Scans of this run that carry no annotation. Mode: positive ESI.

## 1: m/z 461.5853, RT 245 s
457.260	0.109
456.766	0.185
456.262	0.217
447.256	0.161
442.260	0.135
400.220	0.157
387.726	0.093
330.176	0.139
316.946	0.155
266.106	0.096
235.097	0.208
229.132	0.091
229.094	0.199
226.137	0.092
198.097	0.093
183.120	0.118
183.088	0.106
129.065	0.159
120.040	0.107
118.047	0.235
115.045	0.190
110.029	1.000
102.012	0.146
101.029	0.098
86.049	0.139
84.033	0.138
83.996	0.125
70.014	0.168

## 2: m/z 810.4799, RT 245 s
583.322	0.123
582.329	0.106
555.337	0.052
554.326	0.084
471.249	0.055
470.242	0.154
469.238	0.318
439.283	0.274
373.185	0.045
372.180	0.195
360.179	0.082
341.178	0.050
230.135	0.099
229.132	1.000
216.074	0.046
212.120	0.058
211.120	0.104
200.077	0.067
197.102	0.046
184.122	0.073
183.120	0.376
155.049	0.047
136.038	0.069
129.065	0.065
120.041	0.090
110.028	0.058
86.049	0.133
70.015	0.052

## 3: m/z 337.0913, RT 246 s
337.091	0.071
313.171	0.070
292.970	0.053
284.253	0.082
266.141	0.115
249.111	0.068
248.131	0.054
245.149	0.038
244.145	0.284
240.110	0.052
226.133	0.052
217.108	0.063
215.961	0.086
197.947	0.046
167.087	0.038
155.060	0.061
147.079	0.203
139.087	0.074
130.049	0.140
129.064	0.198
123.017	0.041
120.041	0.133
110.030	1.000
102.012	0.039
84.033	0.219
83.997	0.037
83.013	0.038
70.014	0.221

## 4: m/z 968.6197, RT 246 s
968.623	1.000
952.599	0.009
951.622	0.015
950.609	0.026
838.434	0.010
685.374	0.013
574.028	0.007
571.280	0.008
570.257	0.008
527.285	0.007
525.295	0.008
476.261	0.008
428.206	0.039
339.230	0.007
314.158	0.007
285.255	0.029
284.253	0.080
266.111	0.008
241.093	0.008
229.132	0.023
129.064	0.007
120.040	0.008
86.050	0.008

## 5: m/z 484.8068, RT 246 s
467.377	0.199
466.370	0.523
430.224	0.116
396.292	0.121
395.294	0.825
377.284	0.189
325.283	0.119
310.095	0.122
308.252	0.105
291.118	0.126
285.259	0.110
284.251	1.000
282.272	0.273
274.084	0.261
255.090	0.099
235.094	0.102
229.132	0.130
213.143	0.112
204.072	0.159
183.086	0.151
157.101	0.113
138.029	0.104
120.042	0.216
116.029	0.118
112.071	0.115
110.029	0.260
86.049	0.392
70.014	0.127

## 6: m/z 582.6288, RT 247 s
579.782	0.080
526.241	0.184
489.226	0.068
395.196	0.131
377.185	0.082
371.679	0.066
363.162	0.071
337.092	0.149
326.157	0.125
266.142	0.155
264.122	0.245
263.120	1.000
261.114	0.092
229.133	0.109
226.131	0.262
217.109	0.144
209.067	0.090
197.102	0.133
195.083	0.068
169.103	0.229
166.057	0.064
136.040	0.078
129.065	0.159
120.041	0.117
110.030	0.310
86.048	0.086
84.033	0.110
70.013	0.145

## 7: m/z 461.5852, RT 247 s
458.283	0.095
456.761	0.115
456.259	0.250
399.726	0.094
392.234	0.085
387.734	0.087
338.127	0.087
337.188	0.099
331.183	0.093
330.184	0.132
299.162	0.116
266.103	0.110
235.094	0.192
231.100	0.099
229.095	0.252
226.096	0.153
183.085	0.154
132.065	0.086
129.065	0.269
120.042	0.178
118.046	0.215
115.047	0.109
110.030	1.000
102.011	0.101
86.049	0.109
83.998	0.114
72.030	0.102
70.013	0.155

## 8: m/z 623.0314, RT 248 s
623.032	1.000
559.014	0.036
558.015	0.314
541.007	0.109
540.003	0.842
478.981	0.038
477.983	0.328
475.988	0.193
457.979	0.042
455.980	0.168
415.964	0.118
413.969	0.146
393.960	0.161
373.955	0.034
353.941	0.042
351.945	0.069
331.940	0.074
289.925	0.040

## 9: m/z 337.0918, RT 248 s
337.091	0.066
313.172	0.049
296.142	0.038
292.968	0.049
266.141	0.135
248.129	0.042
245.147	0.048
244.145	0.302
240.111	0.039
226.132	0.045
226.104	0.053
221.117	0.037
217.108	0.105
215.960	0.058
197.947	0.036
168.083	0.059
155.059	0.065
147.079	0.185
139.087	0.051
130.048	0.144
129.064	0.177
120.042	0.145
111.033	0.072
110.030	1.000
96.038	0.042
84.034	0.169
83.998	0.041
70.014	0.214

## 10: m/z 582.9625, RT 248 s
581.305	0.083
580.295	0.073
526.250	0.083
371.678	0.088
337.093	0.078
326.152	0.120
320.146	0.070
266.143	0.229
264.123	0.176
263.120	1.000
259.160	0.160
253.169	0.088
244.109	0.087
239.152	0.073
229.133	0.150
226.132	0.149
225.171	0.117
217.107	0.135
215.115	0.115
181.066	0.091
169.101	0.087
136.041	0.109
129.066	0.242
120.042	0.067
112.072	0.077
110.030	0.379
83.997	0.080
70.014	0.166

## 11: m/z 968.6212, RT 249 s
968.622	1.000
838.442	0.058
682.352	0.044
637.729	0.034
429.214	0.058
428.206	0.195
337.097	0.045
284.252	0.142
266.104	0.057
229.135	0.036
226.096	0.068
215.115	0.038
211.123	0.037
197.099	0.042
129.064	0.034
120.041	0.065
86.052	0.061

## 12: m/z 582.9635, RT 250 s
580.303	0.103
579.790	0.082
558.010	0.117
526.253	0.077
395.198	0.124
385.677	0.149
371.683	0.093
320.145	0.078
287.159	0.071
266.144	0.097
264.124	0.076
263.120	1.000
259.156	0.105
229.130	0.070
227.135	0.087
226.132	0.166
209.065	0.099
197.102	0.112
169.106	0.088
166.054	0.081
129.063	0.122
120.042	0.089
115.046	0.081
112.068	0.076
110.029	0.324
86.049	0.088
84.032	0.133
70.015	0.248

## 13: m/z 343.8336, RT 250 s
341.173	0.084
296.962	0.080
288.131	0.100
274.130	0.086
262.963	0.073
251.130	0.202
244.143	0.252
241.214	0.195
240.210	1.000
229.131	0.113
223.132	0.347
221.114	0.072
217.108	0.105
183.121	0.097
169.082	0.090
164.048	0.091
163.046	0.317
153.057	0.085
147.078	0.188
129.064	0.208
120.041	0.172
112.044	0.073
110.030	0.699
104.991	0.147
104.950	0.142
84.033	0.302
83.998	0.094
70.014	0.123

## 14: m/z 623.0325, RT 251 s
623.032	1.000
558.014	0.281
541.005	0.078
540.003	0.840
477.984	0.291
475.987	0.202
457.976	0.050
455.980	0.140
415.965	0.125
413.969	0.106
393.962	0.148
353.943	0.057
351.949	0.055
331.939	0.096
289.927	0.048

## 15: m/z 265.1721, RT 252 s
265.173	1.000
250.147	0.070
247.162	0.054
237.171	0.099
222.110	0.082
196.125	0.101
195.121	0.713
181.102	0.346
180.097	0.485
179.088	0.439
167.126	0.054
166.118	0.065
166.080	0.137
165.107	0.070
165.071	0.495
152.096	0.191
152.064	0.059
151.091	0.198
151.052	0.091
139.081	0.071
137.035	0.108
136.076	0.052
125.070	0.076
123.052	0.120
120.038	0.071
111.051	0.071
98.930	0.091
98.053	0.059

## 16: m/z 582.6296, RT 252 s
580.293	0.089
558.012	0.088
526.242	0.202
385.678	0.123
371.680	0.082
337.098	0.127
326.155	0.122
323.162	0.080
266.142	0.156
264.123	0.172
263.118	1.000
259.157	0.088
254.134	0.091
245.106	0.088
244.149	0.111
244.107	0.096
226.135	0.147
215.110	0.080
211.154	0.090
197.100	0.172
181.067	0.124
169.103	0.183
166.053	0.221
136.040	0.081
129.064	0.149
120.041	0.101
110.030	0.509
70.013	0.381

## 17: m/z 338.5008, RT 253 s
313.170	0.073
296.144	0.047
274.136	0.064
266.142	0.155
249.112	0.047
245.147	0.067
245.107	0.068
244.144	0.732
240.106	0.082
231.101	0.058
226.128	0.060
226.108	0.080
217.108	0.115
215.963	0.055
184.080	0.066
168.082	0.060
155.060	0.092
147.079	0.374
130.049	0.118
129.065	0.212
120.041	0.104
116.032	0.047
111.034	0.081
110.030	1.000
104.009	0.049
102.012	0.065
84.033	0.179
70.014	0.217

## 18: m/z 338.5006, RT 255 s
313.170	0.086
296.147	0.050
274.136	0.087
266.140	0.176
248.130	0.105
245.147	0.090
245.107	0.085
244.144	0.658
240.110	0.093
226.131	0.113
226.105	0.116
217.109	0.244
215.961	0.059
184.080	0.058
175.074	0.054
168.083	0.044
155.058	0.092
147.078	0.415
139.088	0.070
130.049	0.223
129.065	0.324
129.030	0.045
120.040	0.129
110.030	1.000
104.010	0.051
102.012	0.046
84.033	0.196
70.014	0.330

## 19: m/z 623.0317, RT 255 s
623.032	1.000
559.018	0.044
558.014	0.250
541.005	0.093
540.003	0.760
477.984	0.269
475.988	0.142
455.981	0.132
415.963	0.088
413.969	0.091
393.962	0.126
351.948	0.046
331.941	0.063
289.925	0.058

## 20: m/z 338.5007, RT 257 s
313.173	0.099
266.143	0.176
249.114	0.066
248.128	0.109
245.149	0.097
245.107	0.072
244.144	0.733
240.106	0.062
231.101	0.061
226.131	0.096
226.104	0.086
217.109	0.215
203.089	0.083
184.079	0.062
182.082	0.068
175.073	0.054
155.059	0.066
147.079	0.359
139.086	0.066
130.050	0.177
129.065	0.262
120.041	0.133
111.032	0.079
110.030	1.000
104.009	0.063
84.033	0.199
83.997	0.064
70.014	0.203

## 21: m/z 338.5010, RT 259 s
313.173	0.088
292.971	0.049
266.142	0.199
248.130	0.071
245.148	0.134
245.109	0.066
244.145	0.643
240.106	0.073
231.101	0.075
226.133	0.102
226.107	0.086
217.109	0.173
215.959	0.077
211.082	0.050
203.090	0.078
197.946	0.051
179.934	0.052
155.060	0.144
147.078	0.288
139.088	0.078
130.049	0.172
129.064	0.206
120.042	0.203
110.030	1.000
104.010	0.049
84.034	0.179
83.997	0.052
70.014	0.248

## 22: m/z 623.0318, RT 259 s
623.033	1.000
559.021	0.037
558.017	0.250
541.006	0.091
540.003	0.789
478.988	0.038
477.984	0.304
475.987	0.176
457.979	0.039
455.981	0.109
415.965	0.113
413.968	0.106
393.962	0.159
353.944	0.039
351.946	0.055
333.935	0.042
331.939	0.084
289.926	0.046

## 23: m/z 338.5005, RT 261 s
313.172	0.115
296.144	0.051
292.967	0.059
274.136	0.086
266.142	0.166
245.147	0.063
245.108	0.071
244.144	0.877
240.109	0.141
233.116	0.049
226.132	0.097
226.106	0.087
217.109	0.154
215.960	0.088
195.088	0.049
161.072	0.047
155.058	0.091
147.078	0.314
139.087	0.055
130.050	0.133
129.065	0.267
120.041	0.135
111.034	0.065
110.030	1.000
104.011	0.054
102.012	0.049
84.034	0.185
70.014	0.264

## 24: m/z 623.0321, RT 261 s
623.033	1.000
558.015	0.298
541.005	0.089
540.004	0.794
477.983	0.301
475.988	0.160
457.977	0.039
455.980	0.124
415.964	0.111
413.968	0.085
393.960	0.170
351.947	0.045
331.940	0.072
299.241	0.112

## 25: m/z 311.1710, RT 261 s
237.090	0.177
210.097	0.114
209.091	1.000
191.079	0.148
190.934	0.031
181.094	0.032
181.021	0.036
163.079	0.054
153.021	0.292
147.080	0.035
137.061	0.032
125.021	0.035
111.003	0.077
83.002	0.043

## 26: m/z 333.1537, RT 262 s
333.153	0.302
331.193	0.167
309.285	0.053
292.966	0.078
274.959	0.063
234.127	0.081
212.986	0.047
197.945	0.048
195.006	0.051
187.077	0.058
176.958	0.078
176.030	0.050
174.105	0.057
158.973	0.065
150.029	0.094
149.025	1.000
134.959	0.052
132.043	0.052
130.029	0.087
129.064	0.094
120.042	0.046
117.951	0.052
116.945	0.047
110.027	0.096
109.061	0.046
104.991	0.192
98.932	0.060
84.033	0.068

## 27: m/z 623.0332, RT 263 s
623.032	1.000
558.014	0.294
541.007	0.096
540.003	0.864
477.983	0.312
475.987	0.155
457.977	0.040
455.983	0.159
415.964	0.118
413.969	0.100
393.962	0.174
351.948	0.070
331.941	0.078
299.243	0.101
289.927	0.053

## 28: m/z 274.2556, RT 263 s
274.256	1.000
256.244	0.238
233.059	0.034
230.229	0.047
230.070	0.036
191.080	0.032
172.921	0.044
170.030	0.032
129.063	0.036
120.043	0.074
116.947	0.040
110.032	0.053
109.057	0.044
106.042	0.069
102.049	0.084
98.933	0.064
95.043	0.054
88.030	0.116
84.033	0.034
70.014	0.032

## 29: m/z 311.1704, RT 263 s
295.048	0.057
266.110	0.227
248.097	0.150
237.090	0.219
235.054	0.046
213.045	0.134
209.092	1.000
203.051	0.047
197.947	0.049
195.033	0.069
191.080	0.238
188.941	0.185
186.042	0.081
185.042	0.643
181.018	0.048
172.919	0.071
170.925	0.086
167.028	0.157
153.019	0.229
152.912	0.102
149.062	0.047
149.026	0.062
135.085	0.056
116.945	0.060
111.042	0.052
111.003	0.169
110.029	0.109
67.997	0.049

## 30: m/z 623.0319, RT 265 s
623.032	1.000
558.015	0.280
541.006	0.098
540.003	0.782
478.986	0.044
477.985	0.327
475.986	0.138
455.980	0.152
415.965	0.096
413.969	0.126
393.960	0.151
351.948	0.054
331.940	0.073
299.240	0.068
289.926	0.043

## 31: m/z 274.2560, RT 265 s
274.256	1.000
257.251	0.080
256.243	0.171
254.224	0.069
170.924	0.055
152.973	0.065
134.957	0.090
116.945	0.069
110.031	0.099
106.045	0.136
102.048	0.064
98.931	0.207
88.030	0.059
70.015	0.064

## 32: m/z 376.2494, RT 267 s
376.249	1.000
358.239	0.030
343.215	0.010
303.173	0.051
302.170	0.300
294.174	0.028
293.171	0.156
292.185	0.310
276.160	0.018
275.157	0.092
274.173	0.015
219.088	0.020
218.105	0.073
210.105	0.021
209.103	0.163
208.119	0.049
126.016	0.025
125.032	0.024

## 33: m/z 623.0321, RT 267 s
623.032	1.000
558.015	0.226
541.008	0.080
540.003	0.750
477.983	0.210
475.989	0.158
457.973	0.040
455.981	0.111
415.966	0.126
413.968	0.110
393.963	0.143
351.948	0.062
331.940	0.075
299.242	0.222
289.926	0.047
154.977	0.047

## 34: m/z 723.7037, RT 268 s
682.849	0.084
682.363	0.073
673.339	0.112
623.809	0.098
580.623	0.078
528.280	0.157
527.277	0.499
526.262	0.192
509.275	0.089
485.237	0.139
430.218	0.109
413.200	0.075
410.194	0.073
399.233	0.116
398.233	1.000
397.162	0.076
380.659	0.083
380.162	0.118
377.205	0.164
337.093	0.081
323.158	0.392
269.090	0.155
251.103	0.076
229.134	0.094
226.094	0.095
205.091	0.292
120.040	0.087
110.029	0.077

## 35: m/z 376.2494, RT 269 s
376.249	1.000
358.238	0.035
343.212	0.019
303.174	0.045
302.171	0.314
294.179	0.017
293.172	0.149
292.964	0.017
292.186	0.349
276.162	0.017
275.158	0.088
274.173	0.015
219.110	0.020
219.090	0.018
218.106	0.063
210.100	0.023
209.103	0.193
208.119	0.060
191.092	0.016
126.018	0.032
125.030	0.019
120.044	0.011
104.992	0.015
84.034	0.013

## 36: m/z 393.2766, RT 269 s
377.253	0.251
376.249	1.000
302.169	0.139
293.170	0.088
292.185	0.113
275.156	0.031
209.103	0.052

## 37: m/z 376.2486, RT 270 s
376.249	1.000
358.237	0.029
303.174	0.060
302.169	0.270
294.175	0.045
293.171	0.136
292.971	0.022
292.186	0.353
276.166	0.016
275.156	0.109
260.131	0.011
219.090	0.028
218.106	0.054
210.106	0.030
209.103	0.179
208.121	0.082
149.025	0.012
130.028	0.012
129.063	0.012
126.018	0.017
125.032	0.032
110.030	0.024
86.048	0.011
84.033	0.011

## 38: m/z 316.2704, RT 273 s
292.968	0.087
253.237	0.043
252.952	0.064
212.985	0.076
194.970	0.060
162.995	0.044
151.080	0.050
150.028	0.178
149.025	1.000
134.960	0.075
129.063	0.056
112.049	0.056
105.995	0.045
105.028	0.063
104.991	0.388
98.931	0.044
95.041	0.048
84.034	0.052
81.022	0.045

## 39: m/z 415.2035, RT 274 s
136.045	0.036
135.044	0.157
120.048	0.079
119.046	1.000
110.028	0.049
107.043	0.149
86.052	0.039

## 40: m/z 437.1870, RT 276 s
437.187	1.000
417.217	0.044
417.172	0.042
378.192	0.043
376.264	0.041
374.194	0.039
357.182	0.038
351.135	0.043
343.156	0.055
316.940	0.039
302.163	0.042
289.118	0.038
285.228	0.073
274.140	0.043
240.106	0.040
218.116	0.050
181.062	0.045
143.045	0.040
136.039	0.052
129.065	0.081
120.039	0.053
110.029	0.234
98.931	0.047
88.009	0.040
86.050	0.073
84.032	0.159
83.997	0.041
70.014	0.059

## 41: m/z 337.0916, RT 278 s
337.091	0.255
313.171	0.064
292.972	0.152
274.958	0.052
266.147	0.077
249.121	0.082
247.113	0.050
245.147	0.056
244.144	0.401
231.099	0.069
226.134	0.082
217.109	0.102
197.948	0.053
167.088	0.049
147.078	0.250
130.048	0.112
129.065	0.298
120.041	0.158
116.944	0.052
111.032	0.067
110.052	0.052
110.030	1.000
102.010	0.058
101.906	0.074
84.033	0.117
83.996	0.053
71.017	0.053
70.014	0.239

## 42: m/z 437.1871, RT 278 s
437.186	1.000
435.267	0.087
425.258	0.052
303.100	0.064
300.246	0.070
299.242	0.859
275.131	0.066
263.119	0.064
261.225	0.074
237.103	0.052
233.082	0.066
209.066	0.063
190.939	0.053
156.047	0.064
136.040	0.087
129.063	0.152
120.042	0.059
115.046	0.058
110.029	0.294
84.037	0.068

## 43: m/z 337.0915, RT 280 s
337.095	0.104
335.204	0.072
292.970	0.089
274.137	0.050
266.141	0.091
259.138	0.047
248.132	0.053
244.145	0.382
240.110	0.081
219.095	0.048
217.108	0.116
215.960	0.108
182.084	0.049
167.087	0.080
155.060	0.101
147.078	0.188
130.049	0.236
129.065	0.241
129.028	0.076
122.058	0.092
120.043	0.186
111.032	0.087
110.029	1.000
104.948	0.066
84.033	0.224
83.013	0.077
80.995	0.050
70.014	0.201

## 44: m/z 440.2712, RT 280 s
300.248	0.261
299.241	1.000
285.226	0.058
268.245	0.074
261.223	0.048
248.134	0.044
244.150	0.051
243.211	0.088
213.065	0.047
195.055	0.051
176.960	0.049
169.104	0.044
159.060	0.047
151.055	0.045
149.097	0.060
139.086	0.047
136.040	0.076
131.026	0.054
130.068	0.053
129.064	0.065
123.079	0.042
116.028	0.058
110.029	0.105
98.943	0.078
95.040	0.056
86.049	0.046

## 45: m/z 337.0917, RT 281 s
337.089	0.221
313.173	0.062
292.969	0.057
283.079	0.045
275.129	0.043
266.143	0.051
249.118	0.052
249.069	0.040
248.127	0.055
244.146	0.199
240.114	0.046
217.108	0.095
197.947	0.041
184.082	0.060
168.083	0.051
167.085	0.045
155.058	0.070
149.076	0.049
147.078	0.172
139.087	0.075
130.047	0.090
129.065	0.161
125.032	0.042
120.040	0.113
111.031	0.056
110.030	1.000
84.033	0.108
70.013	0.174

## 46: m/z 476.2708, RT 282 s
420.210	0.079
419.210	0.321
363.158	0.106
321.228	0.049
307.094	0.096
300.247	0.078
299.242	1.000
252.033	0.034
251.027	0.147
243.215	0.069
217.071	0.031
194.972	0.054
137.099	0.039
120.927	0.153
110.030	0.036
70.014	0.054

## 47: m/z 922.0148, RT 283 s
922.016	1.000
767.980	0.028
610.242	0.027
381.938	0.026
244.117	0.028
226.099	0.028
204.062	0.156
138.019	0.027
126.017	0.063

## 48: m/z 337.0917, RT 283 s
337.091	0.246
335.206	0.045
313.174	0.047
296.144	0.069
292.968	0.153
274.957	0.040
258.132	0.043
244.145	0.292
231.100	0.053
226.105	0.046
217.110	0.078
197.947	0.067
175.074	0.061
161.066	0.041
155.057	0.043
147.079	0.141
139.090	0.039
139.058	0.042
130.047	0.144
129.063	0.140
120.040	0.143
111.032	0.128
110.029	1.000
104.948	0.057
104.011	0.057
98.933	0.065
92.998	0.069
70.014	0.232

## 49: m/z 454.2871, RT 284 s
413.250	0.037
330.690	0.034
300.246	0.179
299.242	1.000
243.211	0.089
229.132	0.037
223.133	0.050
222.936	0.047
211.119	0.067
183.121	0.035
149.096	0.050
144.006	0.035
120.043	0.041
116.032	0.035
110.029	0.143
109.061	0.070
107.925	0.040
95.041	0.056
84.034	0.038
81.022	0.071
72.030	0.050
70.013	0.052
69.019	0.042

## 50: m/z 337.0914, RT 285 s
337.091	0.317
292.969	0.105
267.148	0.058
266.143	0.168
249.120	0.067
248.130	0.061
244.143	0.391
218.118	0.071
217.109	0.105
172.067	0.174
171.079	0.092
167.090	0.069
154.053	0.542
153.068	0.167
149.072	0.065
147.078	0.323
130.046	0.069
129.065	0.185
129.027	0.074
120.041	0.135
112.035	0.084
111.034	0.095
110.054	0.077
110.030	1.000
102.011	0.139
86.013	0.326
84.034	0.172
70.014	0.189

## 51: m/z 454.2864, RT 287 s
397.206	0.034
395.219	0.042
300.246	0.211
299.242	1.000
211.118	0.035
155.061	0.035
116.031	0.062
110.029	0.177
95.041	0.033

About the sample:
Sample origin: Paenibacillus peoriae
Instrument: impact HD
Sample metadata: setting: growth temperature 30 C; strain: DSM 8320; medium: DSMZ medium 1; extract: methanol
Dataset: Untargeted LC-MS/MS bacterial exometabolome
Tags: Natural products
Accession: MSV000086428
